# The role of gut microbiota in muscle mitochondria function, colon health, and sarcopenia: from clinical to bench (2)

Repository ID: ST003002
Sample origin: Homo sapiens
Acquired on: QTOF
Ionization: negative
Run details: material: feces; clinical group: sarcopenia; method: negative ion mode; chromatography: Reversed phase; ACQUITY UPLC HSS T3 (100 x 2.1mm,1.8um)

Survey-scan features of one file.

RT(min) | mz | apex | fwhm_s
4.16 | 392.098 | 3.9e3 | 3
4.16 | 427.069 | 1.6e3 | 3
4.16 | 285.113 | 1.4e3 | 3
4.21 | 315.087 | 5.4e3 | 6
4.24 | 485.276 | 1.6e5 | 3
4.24 | 548.271 | 5.7e4 | 2
4.24 | 521.251 | 9.7e3 | 3
4.24 | 369.191 | 7.5e3 | 3
4.24 | 583.242 | 7.2e3 | 3
4.24 | 610.139 | 1.6e3 | 3
4.24 | 570.251 | 1.5e3 | 3
4.25 | 971.555 | 2.9e3 | 2
4.25 | 378.082 | 2.0e3 | 6
4.26 | 313.071 | 1.7e3 | 14
4.26 | 377.070 | 1.4e3 | 4
4.27 | 101.061 | 9.9e4 | 3
4.28 | 315.123 | 1.1e4 | 3
4.28 | 165.041 | 2.4e3 | 5
4.28 | 378.118 | 1.8e3 | 3
4.30 | 635.306 | 2.5e3 | 4
4.33 | 165.072 | 1.4e4 | 3
4.33 | 121.082 | 1.2e4 | 3
4.35 | 327.087 | 2.1e3 | 3
4.40 | 235.000 | 1.9e4 | 3
4.40 | 278.990 | 1.3e4 | 3
4.40 | 174.997 | 3.4e3 | 3
4.40 | 311.056 | 1.6e3 | 6
4.40 | 313.071 | 1.4e3 | 5
4.41 | 187.098 | 2.0e4 | 3
4.41 | 245.139 | 7.3e3 | 3
4.41 | 273.170 | 1.7e3 | 3
4.42 | 125.097 | 1.8e3 | 3
4.42 | 173.082 | 1.7e3 | 3
4.43 | 483.259 | 4.4e4 | 3
4.43 | 546.254 | 8.6e3 | 3
4.43 | 581.226 | 1.7e3 | 3
4.44 | 329.103 | 1.3e4 | 7
4.44 | 285.113 | 9.2e3 | 3
4.44 | 241.123 | 3.6e3 | 3
4.44 | 337.176 | 2.6e3 | 3
4.45 | 487.236 | 1.1e4 | 3
4.45 | 392.098 | 3.1e3 | 3
4.45 | 261.161 | 2.8e3 | 3
4.45 | 305.151 | 1.4e3 | 3
4.46 | 315.087 | 9.8e3 | 3
4.46 | 317.102 | 5.5e3 | 3
4.46 | 380.098 | 3.6e3 | 3
4.46 | 378.082 | 3.6e3 | 3
4.46 | 271.097 | 2.8e3 | 3
4.46 | 312.145 | 1.8e3 | 6
4.47 | 109.030 | 2.2e3 | 3
4.47 | 269.082 | 2.0e3 | 4
4.47 | 376.066 | 1.5e3 | 5
4.48 | 481.243 | 2.5e3 | 3
4.49 | 235.139 | 4.4e3 | 3
4.52 | 257.819 | 2.6e3 | 13
4.53 | 219.845 | 3.6e3 | 34
4.53 | 221.843 | 2.5e3 | 15
4.54 | 467.264 | 6.8e3 | 3
4.54 | 530.259 | 2.6e3 | 3
4.54 | 359.113 | 2.2e3 | 3
4.55 | 255.822 | 2.4e3 | 15
4.56 | 217.003 | 1.8e3 | 29
4.57 | 293.102 | 3.3e3 | 3
4.59 | 321.181 | 4.2e3 | 4
4.59 | 357.157 | 2.1e3 | 4
4.59 | 384.177 | 1.8e3 | 4
4.59 | 385.168 | 3.2e3 | 4
4.60 | 135.045 | 5.7e3 | 3
4.60 | 329.102 | 4.3e3 | 3
4.60 | 293.079 | 4.1e3 | 3
4.60 | 159.103 | 3.6e3 | 23
4.60 | 457.233 | 2.3e3 | 3
4.60 | 297.883 | 1.6e3 | 3
4.61 | 91.056 | 2.1e5 | 3
4.61 | 317.150 | 2.2e4 | 3
4.61 | 380.146 | 2.0e3 | 3
4.61 | 295.886 | 1.8e3 | 4
4.61 | 220.022 | 1.6e3 | 4
4.62 | 257.166 | 2.1e3 | 4
4.62 | 319.164 | 1.5e3 | 3
4.64 | 367.129 | 3.1e3 | 3
4.64 | 359.169 | 1.5e3 | 4
4.65 | 365.113 | 2.8e3 | 3
4.65 | 387.183 | 1.5e3 | 3
4.67 | 530.259 | 5.0e3 | 3
4.69 | 297.097 | 5.0e3 | 3
4.69 | 589.302 | 3.5e4 | 5
4.70 | 591.319 | 1.9e5 | 4
4.70 | 654.313 | 3.1e4 | 3
4.70 | 652.297 | 5.1e3 | 5
4.70 | 689.284 | 5.0e3 | 5
4.70 | 627.293 | 3.8e3 | 4
4.70 | 547.327 | 1.6e3 | 4
4.72 | 283.118 | 1.1e4 | 4
4.72 | 623.343 | 1.6e3 | 4
4.72 | 239.129 | 1.5e3 | 5
4.73 | 593.333 | 1.0e5 | 4
4.73 | 656.328 | 1.7e4 | 3
4.73 | 243.124 | 1.1e4 | 3
4.73 | 691.298 | 3.5e3 | 4
4.73 | 629.305 | 2.1e3 | 4
4.74 | 257.129 | 2.4e3 | 3
4.74 | 317.150 | 1.9e3 | 3
4.76 | 528.243 | 1.7e3 | 3
4.78 | 567.298 | 1.4e3 | 3
4.79 | 261.076 | 1.4e3 | 3
4.80 | 319.166 | 1.7e4 | 2
4.80 | 382.161 | 3.9e3 | 3
4.81 | 259.182 | 2.8e3 | 4
4.81 | 384.176 | 1.4e3 | 4
4.86 | 661.286 | 2.0e3 | 3
4.88 | 313.108 | 5.0e3 | 4
4.88 | 349.084 | 1.9e3 | 4
4.88 | 376.103 | 1.1e4 | 4
4.88 | 357.155 | 1.6e3 | 4
4.92 | 470.228 | 3.9e3 | 7
4.94 | 367.175 | 1.6e3 | 3
4.97 | 385.168 | 5.9e3 | 3
4.98 | 201.113 | 6.5e3 | 6
5.03 | 361.074 | 3.6e3 | 3
5.03 | 351.134 | 2.3e3 | 3
5.07 | 479.264 | 5.2e3 | 3
5.07 | 542.259 | 4.7e3 | 2
5.07 | 371.170 | 1.6e3 | 4
5.11 | 469.280 | 1.1e4 | 2
5.11 | 532.275 | 4.5e3 | 3
5.13 | 581.278 | 3.2e3 | 3
5.13 | 359.170 | 2.2e3 | 4
5.14 | 305.081 | 2.3e4 | 3
5.15 | 162.839 | 3.6e3 | 170
5.17 | 219.845 | 4.3e3 | 128
5.18 | 221.843 | 3.0e3 | 60
5.18 | 115.077 | 1.9e3 | 3
5.19 | 213.092 | 4.7e3 | 3
5.19 | 393.194 | 1.7e3 | 6
5.24 | 477.248 | 5.3e3 | 3
5.24 | 540.243 | 2.8e3 | 3
5.28 | 385.185 | 2.8e3 | 4
5.29 | 188.072 | 1.4e3 | 3
5.30 | 373.186 | 3.9e3 | 4
5.32 | 115.077 | 2.7e5 | 3
5.32 | 273.067 | 2.3e3 | 2
5.32 | 197.079 | 2.1e3 | 3
5.32 | 171.102 | 1.8e3 | 42
5.32 | 467.264 | 1.6e3 | 3
5.35 | 149.061 | 6.4e4 | 3
5.36 | 479.264 | 4.8e3 | 3
5.37 | 273.076 | 8.6e3 | 3
5.38 | 173.118 | 5.3e3 | 26
5.39 | 319.190 | 2.7e3 | 3
5.39 | 465.284 | 2.0e3 | 3
5.42 | 567.298 | 3.0e3 | 4
5.46 | 515.267 | 1.8e3 | 4
5.47 | 251.128 | 4.8e3 | 3
5.47 | 296.113 | 1.6e3 | 3
5.47 | 379.212 | 1.6e3 | 3
5.48 | 160.842 | 4.0e3 | 170
5.50 | 285.113 | 4.1e3 | 3
5.52 | 305.187 | 1.2e4 | 3
5.52 | 387.201 | 5.3e3 | 4
5.52 | 341.162 | 2.2e3 | 3
5.52 | 321.181 | 1.5e3 | 3
5.52 | 174.997 | 1.7e3 | 3
5.61 | 215.129 | 3.0e3 | 3
5.62 | 501.320 | 3.2e3 | 3
5.64 | 199.805 | 3.4e3 | 167
5.65 | 515.227 | 2.2e3 | 3
5.66 | 403.269 | 9.0e3 | 6
5.66 | 466.264 | 2.6e3 | 6
5.73 | 547.362 | 2.0e3 | 3
5.73 | 241.087 | 1.6e3 | 3
5.74 | 197.808 | 6.6e3 | 167
5.74 | 407.279 | 1.9e3 | 4
5.75 | 204.100 | 2.4e4 | 3
5.77 | 227.128 | 2.0e3 | 6
5.77 | 283.118 | 1.5e3 | 3
5.79 | 242.176 | 4.4e3 | 3
5.82 | 645.291 | 2.1e3 | 3
5.85 | 360.109 | 4.1e4 | 3
5.85 | 297.113 | 2.4e4 | 3
5.85 | 333.089 | 1.0e4 | 3
5.85 | 411.105 | 3.2e3 | 3
5.85 | 457.953 | 1.7e3 | 3
5.85 | 459.951 | 1.6e3 | 3
5.86 | 407.279 | 2.9e3 | 3
5.87 | 329.233 | 6.4e3 | 4
5.98 | 257.819 | 3.5e3 | 128
5.98 | 255.822 | 3.2e3 | 131
6.01 | 464.301 | 6.3e3 | 2
6.05 | 229.144 | 2.3e4 | 3
6.05 | 469.225 | 3.0e3 | 4
6.06 | 185.118 | 1.7e3 | 48
6.06 | 583.292 | 1.7e3 | 9
6.08 | 438.095 | 1.7e3 | 3
6.09 | 187.134 | 5.7e3 | 30
6.09 | 129.092 | 2.4e3 | 4
6.11 | 465.249 | 4.4e4 | 3
6.11 | 421.258 | 6.0e3 | 3
6.11 | 528.243 | 5.7e3 | 3
